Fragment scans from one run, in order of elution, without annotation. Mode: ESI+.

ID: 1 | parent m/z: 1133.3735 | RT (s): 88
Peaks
• 152.057 [664]
• 153.060 [46]
• 284.098 [1000]
• 285.100 [126]
• 567.190 [121]
END

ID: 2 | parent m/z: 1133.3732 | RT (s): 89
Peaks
• 152.056 [697]
• 153.058 [45]
• 284.098 [1000]
• 285.100 [150]
• 567.189 [123]
• 568.188 [49]
END

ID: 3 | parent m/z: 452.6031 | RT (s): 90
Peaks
• 135.032 [78]
• 152.056 [1000]
• 153.059 [181]
• 175.115 [65]
• 179.011 [52]
• 183.140 [70]
• 206.128 [50]
• 212.103 [59]
• 213.896 [46]
• 225.986 [48]
• 227.973 [52]
• 237.971 [50]
• 240.012 [60]
• 259.035 [52]
• 266.008 [120]
• 289.995 [51]
• 307.993 [49]
• 320.744 [54]
• 336.011 [51]
• 338.005 [57]
• 340.001 [105]
• 340.009 [66]
• 341.004 [48]
• 342.005 [98]
• 345.006 [59]
• 350.758 [79]
• 355.037 [63]
• 356.034 [71]
• 357.027 [562]
• 358.024 [77]
• 359.026 [106]
• 374.045 [56]
• 375.037 [65]
• 376.048 [78]
• 377.037 [109]
• 381.041 [48]
END

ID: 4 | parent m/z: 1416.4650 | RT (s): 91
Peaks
• 152.057 [381]
• 284.098 [1000]
• 285.100 [130]
• 567.189 [306]
• 568.189 [109]
• 569.190 [46]
END

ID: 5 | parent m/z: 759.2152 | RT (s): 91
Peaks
• 112.051 [48]
• 135.037 [64]
• 152.056 [1000]
• 152.093 [59]
• 153.060 [65]
• 154.020 [47]
• 163.043 [94]
• 223.984 [57]
• 284.100 [144]
• 298.050 [43]
• 622.028 [174]
END

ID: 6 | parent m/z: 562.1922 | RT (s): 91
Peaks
• 84.082 [42]
• 109.051 [45]
• 112.019 [43]
• 135.032 [107]
• 142.950 [42]
• 150.058 [76]
• 152.056 [1000]
• 152.091 [44]
• 153.057 [134]
• 189.069 [41]
• 216.062 [43]
• 250.093 [40]
• 265.990 [65]
• 273.064 [40]
• 277.990 [46]
• 279.003 [42]
• 279.095 [135]
• 284.095 [108]
• 294.153 [48]
• 298.153 [42]
• 338.021 [51]
• 560.333 [43]
END

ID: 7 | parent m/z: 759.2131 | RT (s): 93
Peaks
• 135.031 [93]
• 136.074 [71]
• 142.086 [65]
• 150.051 [63]
• 152.056 [1000]
• 153.040 [91]
• 153.061 [150]
• 162.023 [91]
• 164.039 [63]
• 174.040 [83]
• 219.039 [67]
• 229.041 [65]
• 278.068 [65]
• 284.100 [269]
• 285.097 [107]
• 293.989 [65]
• 303.952 [101]
• 306.085 [119]
• 316.998 [83]
• 341.025 [71]
• 352.081 [69]
• 354.023 [75]
• 390.016 [63]
• 405.097 [65]
• 451.091 [69]
• 458.073 [61]
• 477.045 [65]
• 536.032 [99]
• 538.069 [61]
• 540.007 [69]
• 549.843 [107]
• 555.152 [65]
• 621.240 [107]
• 622.030 [241]
• 623.014 [65]
• 623.070 [67]
END

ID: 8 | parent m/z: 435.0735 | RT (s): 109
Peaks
• 84.044 [72]
• 113.072 [85]
• 116.073 [74]
• 119.052 [76]
• 129.100 [261]
• 130.052 [74]
• 130.099 [87]
• 141.007 [79]
• 148.085 [90]
• 155.118 [74]
• 170.018 [81]
• 174.032 [74]
• 177.003 [87]
• 177.111 [90]
• 184.066 [81]
• 189.022 [68]
• 189.126 [85]
• 196.888 [85]
• 202.958 [79]
• 210.107 [68]
• 213.100 [101]
• 217.081 [81]
• 227.029 [74]
• 229.030 [1000]
• 230.032 [88]
• 231.031 [72]
• 246.945 [76]
• 255.096 [76]
• 257.849 [90]
• 261.068 [68]
• 264.171 [74]
• 267.185 [85]
• 287.072 [76]
• 326.255 [68]
• 331.190 [76]
• 331.233 [70]
END

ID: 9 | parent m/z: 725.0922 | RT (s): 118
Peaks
• 87.047 [74]
• 104.069 [266]
• 154.079 [47]
• 156.023 [45]
• 187.148 [41]
• 215.134 [50]
• 228.031 [41]
• 232.981 [47]
• 289.036 [50]
• 299.968 [51]
• 322.848 [51]
• 357.180 [45]
• 371.917 [57]
• 386.041 [49]
• 408.984 [42]
• 410.086 [74]
• 448.922 [47]
• 451.073 [44]
• 456.007 [54]
• 467.908 [46]
• 477.977 [70]
• 507.454 [50]
• 515.024 [42]
• 539.014 [44]
• 540.006 [99]
• 568.034 [44]
• 622.028 [1000]
• 622.141 [52]
• 622.226 [65]
• 622.310 [72]
• 623.032 [105]
• 624.032 [72]
• 625.096 [42]
• 626.364 [42]
• 644.008 [52]
• 677.985 [55]
END

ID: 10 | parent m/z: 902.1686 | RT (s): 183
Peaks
• 111.043 [106]
• 136.076 [168]
• 136.092 [82]
• 165.059 [86]
• 169.066 [93]
• 182.080 [263]
• 183.085 [110]
• 235.143 [71]
• 281.148 [1000]
• 282.148 [166]
• 284.031 [67]
• 284.159 [73]
• 286.079 [102]
• 303.145 [95]
• 304.098 [73]
• 355.158 [93]
• 364.098 [104]
• 395.096 [95]
• 426.178 [67]
• 443.986 [76]
• 453.002 [71]
• 484.115 [73]
• 546.041 [102]
• 555.996 [69]
• 567.987 [82]
• 573.426 [102]
• 576.048 [69]
• 604.519 [143]
• 622.029 [486]
• 622.199 [82]
• 623.029 [140]
• 624.172 [93]
• 652.585 [78]
• 677.002 [73]
• 743.020 [80]
• 867.545 [84]
END

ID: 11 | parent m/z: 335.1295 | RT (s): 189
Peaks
• 86.035 [65]
• 112.087 [108]
• 116.066 [93]
• 129.105 [80]
• 130.044 [85]
• 136.049 [119]
• 137.021 [338]
• 138.022 [80]
• 152.048 [89]
• 155.001 [72]
• 155.033 [56]
• 157.979 [74]
• 165.128 [119]
• 167.886 [76]
• 170.971 [89]
• 173.013 [104]
• 173.085 [111]
• 174.083 [93]
• 174.108 [69]
• 182.978 [100]
• 185.095 [100]
• 189.039 [128]
• 191.037 [98]
• 199.143 [85]
• 201.120 [74]
• 202.972 [72]
• 212.952 [76]
• 215.087 [93]
• 226.994 [82]
• 227.194 [74]
• 230.141 [72]
• 253.168 [126]
• 276.948 [89]
• 295.142 [76]
• 300.864 [82]
• 335.130 [1000]
END

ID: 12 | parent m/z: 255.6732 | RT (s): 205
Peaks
• 84.082 [163]
• 86.097 [84]
• 93.047 [86]
• 95.062 [49]
• 110.072 [1000]
• 111.076 [42]
• 156.076 [441]
• 251.148 [44]
END

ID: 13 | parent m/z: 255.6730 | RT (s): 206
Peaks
• 84.082 [229]
• 84.101 [41]
• 86.098 [100]
• 93.046 [40]
• 94.046 [43]
• 95.059 [64]
• 110.072 [1000]
• 111.074 [65]
• 112.086 [43]
• 120.080 [100]
• 121.085 [41]
• 130.079 [41]
• 136.075 [40]
• 141.101 [61]
• 156.076 [504]
• 157.077 [53]
• 178.134 [77]
• 181.096 [48]
• 195.097 [45]
• 250.161 [41]
• 251.151 [44]
END

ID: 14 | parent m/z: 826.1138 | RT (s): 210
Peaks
• 188.069 [415]
• 189.072 [53]
• 205.095 [181]
• 622.025 [1000]
• 623.027 [146]
END

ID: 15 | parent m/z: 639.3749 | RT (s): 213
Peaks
• 110.071 [323]
• 155.093 [46]
• 171.148 [97]
• 188.069 [71]
• 205.095 [67]
• 237.129 [53]
• 249.096 [36]
• 266.121 [102]
• 292.213 [35]
• 308.089 [41]
• 336.200 [88]
• 342.212 [33]
• 353.223 [44]
• 359.236 [42]
• 362.155 [41]
• 422.223 [34]
• 463.102 [40]
• 496.779 [34]
• 504.786 [44]
• 514.274 [64]
• 531.794 [149]
• 532.294 [102]
• 532.801 [35]
• 538.303 [38]
• 540.302 [71]
• 540.804 [38]
• 547.313 [41]
• 578.299 [32]
• 581.334 [37]
• 595.344 [57]
• 603.851 [96]
• 604.354 [95]
• 630.373 [44]
• 630.859 [138]
• 631.361 [95]
• 639.375 [1000]
END

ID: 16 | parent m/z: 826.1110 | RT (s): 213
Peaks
• 188.068 [390]
• 189.072 [44]
• 205.095 [186]
• 622.023 [1000]
• 623.025 [156]
END

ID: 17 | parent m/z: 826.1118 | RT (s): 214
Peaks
• 188.069 [436]
• 189.071 [54]
• 205.094 [192]
• 622.024 [1000]
• 623.025 [150]
END

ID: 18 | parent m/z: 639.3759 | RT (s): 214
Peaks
• 110.070 [232]
• 112.050 [68]
• 136.061 [56]
• 155.090 [60]
• 166.060 [45]
• 171.148 [51]
• 188.068 [132]
• 205.094 [46]
• 237.131 [133]
• 265.129 [55]
• 266.121 [61]
• 336.198 [99]
• 337.202 [52]
• 353.224 [48]
• 359.236 [41]
• 380.165 [43]
• 463.103 [68]
• 463.262 [45]
• 463.777 [50]
• 504.790 [62]
• 531.792 [109]
• 532.294 [104]
• 532.801 [43]
• 538.304 [59]
• 538.806 [48]
• 540.302 [123]
• 540.804 [64]
• 547.302 [48]
• 603.853 [136]
• 604.355 [101]
• 604.862 [54]
• 622.845 [43]
• 630.862 [175]
• 631.362 [147]
• 631.865 [66]
• 639.375 [1000]
END

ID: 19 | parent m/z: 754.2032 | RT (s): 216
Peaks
• 97.029 [123]
• 112.050 [1000]
• 113.052 [116]
• 244.091 [95]
• 550.111 [176]
• 551.115 [66]
END

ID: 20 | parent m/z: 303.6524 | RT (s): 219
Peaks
• 91.053 [83]
• 98.025 [61]
• 107.048 [61]
• 110.024 [232]
• 110.071 [108]
• 112.086 [79]
• 116.069 [60]
• 119.050 [163]
• 127.051 [52]
• 129.102 [92]
• 130.100 [106]
• 131.102 [52]
• 136.075 [1000]
• 137.078 [107]
• 140.081 [68]
• 141.066 [64]
• 144.078 [88]
• 146.060 [137]
• 147.043 [66]
• 157.109 [75]
• 158.093 [160]
• 159.108 [57]
• 175.117 [487]
• 185.100 [108]
• 188.071 [64]
• 192.074 [90]
• 193.092 [83]
• 195.113 [51]
• 203.082 [64]
• 212.137 [59]
• 213.123 [65]
• 231.076 [158]
• 255.143 [356]
• 272.171 [339]
• 273.085 [117]
• 273.172 [75]
END

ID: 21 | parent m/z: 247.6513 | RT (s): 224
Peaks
• 89.040 [64]
• 107.050 [57]
• 117.034 [197]
• 120.081 [44]
• 133.028 [48]
• 135.044 [411]
• 145.028 [275]
• 163.039 [1000]
END

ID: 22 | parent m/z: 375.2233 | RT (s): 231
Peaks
• 114.091 [50]
• 129.101 [69]
• 141.101 [40]
• 159.113 [1000]
• 160.116 [90]
• 169.097 [125]
• 187.107 [288]
• 189.122 [128]
• 268.165 [41]
END

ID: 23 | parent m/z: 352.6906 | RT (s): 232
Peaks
• 117.034 [83]
• 135.044 [204]
• 145.029 [213]
• 163.039 [1000]
END

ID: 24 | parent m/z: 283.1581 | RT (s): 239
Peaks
• 85.041 [175]
• 86.098 [156]
• 91.056 [206]
• 107.049 [496]
• 110.071 [310]
• 112.088 [102]
• 115.088 [162]
• 116.073 [229]
• 118.066 [137]
• 119.050 [276]
• 120.049 [151]
• 124.081 [115]
• 129.098 [109]
• 130.101 [153]
• 136.075 [1000]
• 137.075 [125]
• 146.059 [333]
• 147.040 [182]
• 155.097 [118]
• 156.115 [222]
• 157.109 [102]
• 158.092 [328]
• 160.073 [207]
• 166.090 [146]
• 170.060 [119]
• 175.089 [112]
• 175.118 [863]
• 188.067 [124]
• 198.055 [200]
• 201.095 [157]
• 216.066 [250]
• 220.057 [119]
• 220.156 [112]
• 225.170 [102]
• 233.095 [119]
• 271.176 [139]
END

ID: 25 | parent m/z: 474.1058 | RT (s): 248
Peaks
• 86.096 [78]
• 110.071 [102]
• 120.081 [40]
• 129.100 [100]
• 130.086 [66]
• 147.113 [92]
• 156.087 [44]
• 185.166 [111]
• 195.011 [1000]
• 196.013 [104]
• 197.008 [56]
• 201.122 [50]
• 213.159 [68]
• 260.193 [72]
• 472.346 [57]
END

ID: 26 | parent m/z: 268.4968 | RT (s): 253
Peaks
• 89.040 [55]
• 110.072 [57]
• 117.034 [264]
• 118.037 [339]
• 119.039 [45]
• 120.081 [41]
• 145.029 [636]
• 146.032 [1000]
• 147.034 [163]
• 149.059 [183]
• 150.063 [221]
• 177.054 [510]
• 178.058 [1000]
• 179.059 [217]
END

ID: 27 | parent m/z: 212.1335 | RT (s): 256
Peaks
• 84.082 [668]
• 85.084 [61]
• 89.041 [43]
• 91.055 [1000]
• 92.059 [52]
• 95.049 [45]
• 107.050 [314]
• 109.069 [61]
• 117.059 [47]
• 118.064 [95]
• 119.022 [47]
• 119.049 [682]
• 120.053 [61]
• 129.104 [90]
• 130.088 [43]
• 135.068 [44]
• 136.075 [630]
• 137.078 [63]
• 147.044 [98]
• 180.136 [40]
END

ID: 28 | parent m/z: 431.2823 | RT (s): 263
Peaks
• 86.096 [228]
• 110.069 [130]
• 120.080 [381]
• 129.061 [114]
• 129.100 [778]
• 130.053 [116]
• 130.102 [157]
• 135.040 [262]
• 136.075 [231]
• 143.116 [131]
• 147.111 [124]
• 151.036 [118]
• 159.107 [151]
• 163.038 [618]
• 163.081 [139]
• 164.038 [155]
• 169.091 [141]
• 171.112 [151]
• 171.148 [182]
• 178.056 [127]
• 183.072 [124]
• 183.150 [250]
• 185.162 [1000]
• 186.165 [242]
• 199.073 [114]
• 199.140 [189]
• 201.124 [142]
• 211.141 [207]
• 212.145 [126]
• 213.157 [519]
• 214.159 [151]
• 215.133 [130]
• 219.131 [351]
• 227.167 [114]
• 297.122 [117]
• 316.181 [133]
END

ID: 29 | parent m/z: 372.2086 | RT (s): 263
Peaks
• 86.101 [48]
• 110.069 [68]
• 116.068 [67]
• 120.078 [60]
• 129.101 [160]
• 135.042 [75]
• 136.072 [69]
• 143.114 [50]
• 145.026 [119]
• 163.038 [1000]
• 164.042 [100]
• 186.124 [52]
• 231.123 [49]
END

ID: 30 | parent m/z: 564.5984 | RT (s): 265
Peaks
• 84.082 [324]
• 86.098 [267]
• 102.057 [195]
• 110.071 [1000]
• 120.081 [683]
• 129.102 [746]
• 136.077 [252]
• 141.102 [196]
• 156.076 [176]
• 157.133 [141]
• 163.038 [222]
• 169.096 [172]
• 175.117 [166]
• 179.092 [161]
• 186.124 [183]
• 187.108 [185]
• 189.085 [429]
• 200.139 [162]
• 201.121 [255]
• 207.111 [278]
• 212.116 [180]
• 213.080 [146]
• 217.087 [213]
• 229.093 [163]
• 230.112 [478]
• 231.120 [290]
• 235.112 [164]
• 257.138 [522]
• 267.150 [196]
• 284.120 [258]
• 285.131 [660]
• 286.136 [368]
• 344.188 [145]
• 414.187 [195]
• 486.295 [139]
• 491.256 [149]
END

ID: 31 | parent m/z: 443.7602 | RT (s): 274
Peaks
• 83.062 [151]
• 84.082 [296]
• 86.098 [169]
• 102.056 [220]
• 110.072 [365]
• 120.080 [256]
• 127.088 [187]
• 129.102 [1000]
• 130.051 [132]
• 136.077 [326]
• 138.090 [187]
• 142.086 [223]
• 145.032 [139]
• 147.114 [136]
• 156.076 [309]
• 157.093 [142]
• 157.132 [131]
• 169.098 [132]
• 173.128 [238]
• 177.054 [486]
• 182.129 [153]
• 183.113 [378]
• 186.126 [330]
• 187.070 [159]
• 187.105 [250]
• 187.143 [246]
• 193.134 [165]
• 197.129 [153]
• 199.109 [193]
• 199.179 [201]
• 201.122 [311]
• 210.123 [138]
• 227.100 [179]
• 254.160 [220]
• 270.108 [177]
• 288.121 [158]
END

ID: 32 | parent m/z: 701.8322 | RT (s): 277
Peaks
• 112.084 [51]
• 129.101 [100]
• 136.075 [173]
• 149.026 [40]
• 175.118 [144]
• 183.147 [65]
• 187.143 [67]
• 199.107 [664]
• 200.109 [52]
• 201.122 [109]
• 211.143 [44]
• 215.070 [81]
• 215.137 [51]
• 227.102 [1000]
• 228.105 [168]
• 229.112 [48]
• 235.144 [47]
• 243.065 [196]
• 244.085 [43]
• 244.163 [43]
• 271.057 [217]
• 271.171 [59]
• 279.097 [42]
• 287.090 [44]
• 289.070 [51]
• 326.169 [315]
• 327.176 [98]
• 368.228 [156]
• 369.228 [49]
• 385.256 [150]
• 461.239 [48]
• 556.318 [243]
• 557.317 [74]
• 604.259 [58]
• 671.345 [80]
• 701.831 [339]
END

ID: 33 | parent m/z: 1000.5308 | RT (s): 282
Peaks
• 120.084 [19]
• 136.075 [34]
• 147.041 [15]
• 159.089 [15]
• 175.119 [34]
• 177.062 [22]
• 201.122 [29]
• 219.133 [87]
• 253.122 [17]
• 283.147 [81]
• 293.102 [19]
• 303.052 [22]
• 311.139 [149]
• 312.142 [38]
• 410.206 [79]
• 411.204 [17]
• 428.228 [20]
• 458.262 [17]
• 511.251 [29]
• 529.263 [91]
• 530.271 [27]
• 658.370 [15]
• 673.868 [28]
• 755.420 [15]
• 764.403 [124]
• 764.908 [86]
• 765.410 [39]
• 765.902 [34]
• 828.899 [20]
• 829.389 [18]
• 840.072 [18]
• 840.740 [17]
• 840.920 [15]
• 983.501 [17]
• 998.031 [16]
• 1000.531 [1000]
END

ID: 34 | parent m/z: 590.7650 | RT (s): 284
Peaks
• 84.083 [180]
• 86.098 [251]
• 110.071 [1000]
• 111.076 [147]
• 120.081 [152]
• 129.102 [639]
• 141.101 [135]
• 155.118 [123]
• 157.095 [192]
• 183.114 [131]
• 197.101 [208]
• 200.139 [352]
• 202.120 [137]
• 208.106 [158]
• 223.154 [138]
• 225.096 [231]
• 226.115 [128]
• 243.136 [119]
• 251.148 [157]
• 304.140 [119]
• 322.147 [177]
• 435.230 [151]
• 525.715 [167]
• 534.224 [319]
• 534.721 [233]
• 535.219 [120]
• 564.272 [142]
• 568.252 [160]
• 568.760 [126]
• 576.763 [235]
• 577.265 [136]
• 577.767 [191]
• 582.252 [272]
• 582.754 [176]
• 583.247 [134]
• 590.765 [660]
END

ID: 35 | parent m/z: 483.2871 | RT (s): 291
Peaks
• 86.098 [75]
• 98.061 [79]
• 102.057 [61]
• 110.072 [45]
• 120.079 [87]
• 126.055 [194]
• 129.103 [427]
• 132.100 [53]
• 136.077 [66]
• 144.066 [81]
• 157.097 [89]
• 167.082 [44]
• 169.133 [1000]
• 170.136 [147]
• 171.076 [169]
• 173.128 [45]
• 177.055 [53]
• 185.092 [79]
• 189.087 [212]
• 197.128 [525]
• 198.131 [151]
• 199.071 [90]
• 217.082 [52]
• 226.154 [601]
• 227.159 [113]
• 231.171 [146]
• 254.149 [97]
• 278.112 [47]
• 296.123 [118]
• 325.223 [93]
• 328.222 [687]
• 329.225 [124]
• 353.216 [113]
• 394.280 [61]
• 422.276 [54]
• 456.317 [92]
END

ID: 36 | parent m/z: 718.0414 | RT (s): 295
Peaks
• 84.083 [264]
• 129.102 [871]
• 136.076 [292]
• 147.044 [239]
• 167.117 [135]
• 172.104 [127]
• 183.149 [154]
• 187.108 [139]
• 189.120 [122]
• 197.131 [152]
• 199.113 [122]
• 201.079 [118]
• 213.084 [117]
• 226.154 [1000]
• 244.164 [149]
• 265.114 [134]
• 271.061 [148]
• 272.060 [132]
• 278.152 [145]
• 294.178 [168]
• 315.205 [120]
• 325.220 [129]
• 341.180 [155]
• 391.232 [894]
• 392.235 [237]
• 393.237 [160]
• 539.781 [134]
• 548.783 [160]
• 563.360 [142]
• 585.343 [119]
• 617.376 [114]
• 626.313 [119]
• 634.401 [264]
• 669.355 [169]
• 716.361 [681]
• 718.042 [565]
END

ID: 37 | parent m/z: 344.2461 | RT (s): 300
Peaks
• 86.096 [690]
• 132.099 [132]
• 185.160 [1000]
• 186.163 [97]
• 213.153 [133]
• 231.163 [254]
END

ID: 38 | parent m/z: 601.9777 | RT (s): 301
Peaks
• 84.080 [186]
• 86.094 [228]
• 120.079 [378]
• 127.048 [147]
• 129.099 [917]
• 130.082 [192]
• 136.072 [356]
• 141.097 [127]
• 147.109 [194]
• 159.074 [374]
• 169.092 [131]
• 171.144 [1000]
• 172.067 [269]
• 172.147 [193]
• 173.088 [125]
• 186.122 [129]
• 199.138 [385]
• 201.084 [130]
• 216.091 [369]
• 226.076 [143]
• 227.095 [161]
• 229.086 [385]
• 230.072 [166]
• 260.189 [286]
• 276.164 [447]
• 285.110 [216]
• 302.134 [179]
• 330.132 [521]
• 331.134 [195]
• 359.110 [135]
• 388.283 [242]
• 401.206 [163]
• 412.171 [152]
• 429.196 [228]
• 473.157 [134]
• 535.349 [242]
END

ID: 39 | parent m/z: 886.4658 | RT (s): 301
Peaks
• 271.054 [1000]
• 272.057 [140]
• 433.103 [127]
• 725.189 [140]
• 726.193 [59]
• 886.461 [40]
END

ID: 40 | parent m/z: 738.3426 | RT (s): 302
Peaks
• 86.095 [524]
• 120.078 [171]
• 129.099 [216]
• 136.072 [901]
• 147.039 [169]
• 157.129 [526]
• 159.074 [221]
• 183.108 [281]
• 185.124 [569]
• 185.158 [199]
• 187.065 [191]
• 201.118 [1000]
• 211.103 [219]
• 215.132 [166]
• 217.076 [296]
• 228.128 [204]
• 229.113 [354]
• 233.146 [559]
• 261.152 [150]
• 271.054 [670]
• 300.146 [302]
• 345.214 [254]
• 350.209 [234]
• 429.182 [263]
• 517.227 [431]
• 555.349 [487]
• 556.349 [200]
• 560.262 [153]
• 573.764 [325]
• 574.267 [195]
• 609.307 [161]
• 623.298 [412]
• 623.796 [199]
• 679.840 [180]
• 726.411 [199]
• 727.406 [214]
END

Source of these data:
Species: Solanum tuberosum
Instrument: maXis Impact
Preparation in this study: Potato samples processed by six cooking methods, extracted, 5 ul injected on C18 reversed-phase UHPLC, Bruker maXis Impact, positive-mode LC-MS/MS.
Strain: All Red
Flesh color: Red
Treatment: Baked
Method: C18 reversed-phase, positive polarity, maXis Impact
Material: potato tuber
Project: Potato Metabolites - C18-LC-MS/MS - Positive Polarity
